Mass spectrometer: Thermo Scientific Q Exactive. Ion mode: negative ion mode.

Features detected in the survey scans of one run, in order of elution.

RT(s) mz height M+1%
1024 283.961 2.8e5 -
1024 142.325 2.0e5 -
1024 587.965 3.0e5 -
1025 222.892 6.8e5 -
1025 98.975 2.9e5 -
1025 628.967 2.9e5 -
1025 307.003 2.2e5 -
1025 361.993 2.1e5 -
1025 304.818 5.4e5 -
1025 183.014 3.6e5 -
1025 592.975 2.8e5 -
1025 262.876 2.8e5 -
1025 386.731 2.7e5 -
1025 140.009 2.4e5 -
1025 512.959 2.2e5 -
1025 182.013 1.3e6 -
1026 545.972 1.1e6 -
1026 778.992 1.0e6 -
1026 365.965 3.7e5 -
1026 636.994 2.6e5 -
1026 658.976 1.2e6 21
1026 411.992 1.2e6 -
1026 118.970 9.3e5 -
1026 223.148 7.7e5 -
1026 550.950 6.2e5 -
1026 305.228 6.2e5 -
1026 468.703 4.0e5 -
1026 751.978 3.1e5 -
1026 180.932 2.9e5 -
1026 196.984 2.8e5 -
1026 786.923 2.4e5 -
1026 224.999 9.2e5 -
1026 534.982 3.7e5 -
1026 763.962 3.5e5 -
1026 541.098 2.5e5 -
1026 615.956 2.1e5 -
1026 554.490 3.5e5 -
1026 881.973 2.2e5 -
1027 106.041 7.3e5 -
1027 721.959 5.8e5 -
1027 451.989 4.1e5 -
1027 595.491 4.0e5 -
1027 387.319 3.6e5 -
1027 526.988 2.7e5 -
1027 632.952 6.3e5 -
1027 462.938 2.9e5 -
1027 510.974 2.7e5 -
1027 344.811 2.4e5 -
1028 386.781 9.4e5 -
1028 141.966 6.1e5 -
1028 389.006 5.5e5 -
1028 886.466 2.9e5 -
1028 386.738 3.8e5 -
1028 141.955 2.7e5 -
1028 280.979 6.7e5 -
1028 304.821 6.4e5 -
1028 82.003 6.2e5 -
1028 198.976 5.2e5 -
1028 674.978 4.5e5 -
1028 616.986 2.9e5 -
1029 493.492 4.1e5 -
1029 587.475 6.0e5 -
1029 698.998 3.3e5 -
1029 722.461 2.9e5 -
1029 884.956 2.6e5 -
1029 942.941 2.5e5 -
1029 488.984 2.5e5 -
1029 718.467 2.4e5 -
1029 627.976 1.5e6 -
1029 471.009 1.0e6 -
1029 904.985 3.5e5 -
1029 802.953 3.2e5 -
1030 762.962 1.2e6 -
1030 377.092 5.5e5 -
1030 606.970 5.4e5 -
1030 390.034 4.9e5 -
1030 803.963 4.6e5 -
1030 565.969 4.4e5 -
1030 636.494 3.2e5 -
1030 98.975 2.8e5 -
1030 886.964 2.6e5 -
1030 614.986 1.5e6 -
1030 680.958 1.5e6 22
1030 78.959 1.1e6 -
1030 561.975 4.3e5 -
1030 646.018 4.1e5 -
1030 792.982 3.3e5 -
1030 770.949 3.3e5 -
1030 210.000 3.2e5 -
1030 557.953 2.7e5 -
1030 209.004 9.7e5 -
1030 223.122 5.2e5 -
1030 305.187 4.8e5 -
1030 665.484 3.4e5 -
1030 922.972 3.1e5 -
1030 927.966 3.0e5 -
1030 648.473 2.9e5 -
1030 779.963 2.0e5 -
1030 553.989 1.4e6 35
1030 386.788 1.0e6 -
1030 504.971 9.5e5 -
1030 562.972 5.2e5 -
1030 468.711 5.2e5 -
1030 592.029 4.8e5 -
1030 546.474 4.7e5 -
1030 471.985 4.5e5 -
1030 669.969 3.9e5 -
1030 633.980 3.6e5 -
1030 756.543 3.3e5 -
1031 635.963 6.9e5 -
1031 521.970 5.2e5 -
1031 862.506 4.5e5 -
1031 390.001 3.8e5 -
1031 967.969 3.3e5 -
1031 262.878 2.5e5 -
1031 344.814 2.2e5 -
1031 696.990 1.3e6 -
1031 659.002 4.7e5 -
1031 222.896 4.7e5 -
1031 304.825 4.1e5 -
1031 763.463 3.7e5 -
1031 509.987 2.8e5 -
1031 697.958 2.6e5 -
1031 74.025 2.5e5 -
1032 512.986 1.2e6 33
1032 822.980 6.5e5 -
1032 616.986 4.0e5 -
1032 345.219 2.3e5 -
1032 612.002 2.0e5 -
1032 886.465 3.1e5 -
1032 645.475 2.9e5 -
1032 226.028 2.5e5 -
1032 387.268 1.2e6 9
1032 429.024 5.0e5 -
1032 688.975 4.2e5 -
1032 181.087 3.5e5 -
1032 263.149 3.1e5 -
1032 97.027 3.1e5 -
1032 764.026 2.4e5 -
1033 747.488 4.1e5 -
1033 718.467 2.5e5 -
1033 769.022 2.9e5 -
1033 347.021 7.1e5 -
1033 595.492 3.4e5 -
1033 610.970 1.1e6 -
1033 362.982 5.8e5 -
1033 469.352 5.5e5 -
1033 845.963 4.3e5 -
1033 751.977 4.1e5 -
1033 669.977 3.1e5 -
1033 726.979 3.0e5 -
1033 424.983 2.7e5 -
1033 113.025 2.5e5 -
1033 689.475 2.5e5 -
1033 551.444 2.3e5 -
1034 493.995 1.2e6 -
1034 616.997 5.6e5 -
1034 265.017 5.2e5 -
1034 630.960 3.3e5 -
1034 522.012 3.0e5 -
1034 143.108 2.9e5 -
1034 688.946 2.7e5 -
1034 541.098 2.4e5 -
1034 127.997 1.4e6 -
1034 669.479 8.5e5 -
1034 914.985 4.4e5 -
1034 646.018 3.9e5 -
1034 636.018 2.8e5 -
1034 180.932 2.8e5 -
1034 100.986 2.7e5 -
1034 729.976 3.1e5 -
1034 520.974 2.6e5 -
1034 529.986 2.4e5 -
1035 140.890 8.2e5 -
1035 755.976 3.5e5 -
1035 554.015 5.9e5 -
1035 710.973 4.3e5 -
1035 955.987 4.1e5 -
1035 120.017 3.4e5 -
1035 447.967 3.1e5 -
1035 756.983 3.1e5 -
1035 927.468 3.0e5 125
1035 570.987 2.7e5 -
1035 881.971 4.6e5 -
1036 845.965 3.7e5 -
1036 282.975 2.3e5 -
1036 699.000 6.1e5 -
1036 493.492 5.0e5 -
1036 796.960 4.9e5 -
1036 687.021 4.0e5 -
1036 792.980 3.0e5 -
1036 647.972 5.6e5 -
1036 643.979 4.8e5 -
1036 546.474 3.9e5 -
1036 142.321 2.9e5 -
1036 799.970 6.1e5 -
1036 781.003 4.6e5 -
1036 673.029 4.6e5 -
1036 262.876 2.9e5 -
1036 344.811 2.7e5 -
